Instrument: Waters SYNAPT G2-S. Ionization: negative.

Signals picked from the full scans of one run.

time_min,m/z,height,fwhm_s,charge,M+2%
7.35,457.235,1.6e3,29,-,-
7.35,469.237,1.2e3,25,-,-
7.35,307.151,1.2e3,20,-,-
7.35,547.207,9.8e2,24,-,-
7.35,225.059,7.7e2,32,-,-
7.35,146.938,6.0e2,37,-,-
7.35,369.190,4.0e2,36,-,-
7.35,242.941,3.5e2,45,-,-
7.43,209.153,2.2e3,17,-,-
7.43,459.252,1.7e3,20,1,-
7.43,491.220,1.7e3,24,-,-
7.43,433.275,1.1e3,17,-,-
7.43,467.218,1.0e3,32,-,-
7.43,291.157,8.3e2,29,-,-
7.43,351.159,4.9e2,24,-,-
7.43,239.084,4.1e2,25,-,-
7.49,353.196,2.0e3,24,-,-
7.49,335.183,1.9e3,17,-,-
7.49,393.186,1.9e3,29,-,-
7.49,269.174,1.6e3,21,-,-
7.49,325.144,6.0e2,32,-,-
7.49,281.172,4.9e2,33,-,-
7.49,268.866,4.0e2,37,-,-
7.49,326.902,2.8e2,33,-,-
7.57,183.138,1.9e3,12,-,-
7.57,331.245,7.8e2,24,-,-
7.57,389.193,4.0e2,41,-,-
7.57,471.288,3.9e2,40,-,-
7.57,537.258,3.7e2,24,-,-
7.57,184.914,2.8e2,20,-,-
7.63,381.223,2.3e3,17,1,-
7.63,361.218,1.4e3,17,-,-
7.63,425.249,1.4e3,12,-,-
7.63,215.163,1.3e3,12,-,-
7.63,473.264,1.2e3,20,-,-
7.63,385.181,6.3e2,25,-,-
7.63,337.201,5.1e2,25,-,-
7.63,211.169,4.9e2,24,-,-
7.63,483.286,4.8e2,41,-,-
7.63,190.927,4.2e2,53,-,-
7.63,541.251,3.1e2,24,-,-
7.63,459.289,3.0e2,32,-,-
7.71,241.142,2.4e3,20,-,-
7.71,489.205,2.3e3,25,-,-
7.71,397.181,1.8e3,15,-,-
7.71,197.154,1.4e3,20,-,-
7.71,409.180,1.0e3,28,-,-
7.71,469.273,9.4e2,32,-,-
7.71,341.174,7.8e2,28,-,-
7.71,305.173,7.7e2,28,-,-
7.71,561.134,5.1e2,15,-,-
7.71,347.203,4.9e2,32,-,-
7.71,335.219,4.5e2,37,-,-
7.71,319.188,4.3e2,40,-,-
7.71,102.949,4.1e2,61,-,-
7.71,475.286,2.2e2,37,-,-
7.77,309.169,1.7e3,20,-,-
7.77,299.182,1.3e3,15,-,-
7.77,351.179,1.2e3,28,-,-
7.77,359.203,1.0e3,24,-,-
7.77,383.236,9.7e2,20,-,-
7.77,379.206,8.4e2,17,-,-
7.77,187.941,4.4e2,49,-,-
7.83,146.961,3.4e2,28,-,-
7.83,385.218,3.1e2,28,-,-
7.83,200.880,3.0e2,25,-,-
7.83,426.828,2.6e2,44,-,-
7.83,394.886,2.4e2,33,-,-
7.83,159.892,2.1e2,20,-,-
7.90,279.611,1.8e3,32,2,-
7.90,227.163,9.3e2,20,-,-
7.90,359.240,5.3e2,25,-,-
7.90,199.133,3.8e2,28,-,-
7.90,231.930,3.6e2,78,-,-
7.90,520.900,2.9e2,50,-,-
7.90,272.882,2.5e2,17,-,-
7.90,213.865,2.4e2,32,-,-
7.96,339.159,7.3e2,40,-,-
7.96,241.179,6.5e2,45,-,-
7.96,285.205,5.9e2,73,-,-
7.96,307.189,5.9e2,68,-,-
7.96,355.208,5.0e2,20,-,-
7.96,409.216,5.0e2,25,-,-
7.96,183.011,5.0e2,40,-,-
7.96,283.188,4.9e2,60,-,-
7.96,290.117,4.5e2,45,-,-
7.96,600.216,3.7e2,57,-,-
7.96,480.269,3.6e2,37,-,-
7.96,293.209,2.9e2,37,-,-
8.04,393.166,1.5e3,33,1,-
8.04,313.235,1.4e3,50,-,-
8.04,295.187,3.7e2,50,-,-
8.04,257.853,3.3e2,45,-,-
8.04,330.896,2.8e2,98,-,-
8.04,212.002,2.2e2,20,-,-
8.04,275.023,1.8e2,28,-,-
8.10,465.094,4.5e2,41,-,-
8.10,239.124,4.2e2,28,-,-
8.10,331.184,2.6e2,17,-,-
8.18,321.204,1.2e3,15,-,-
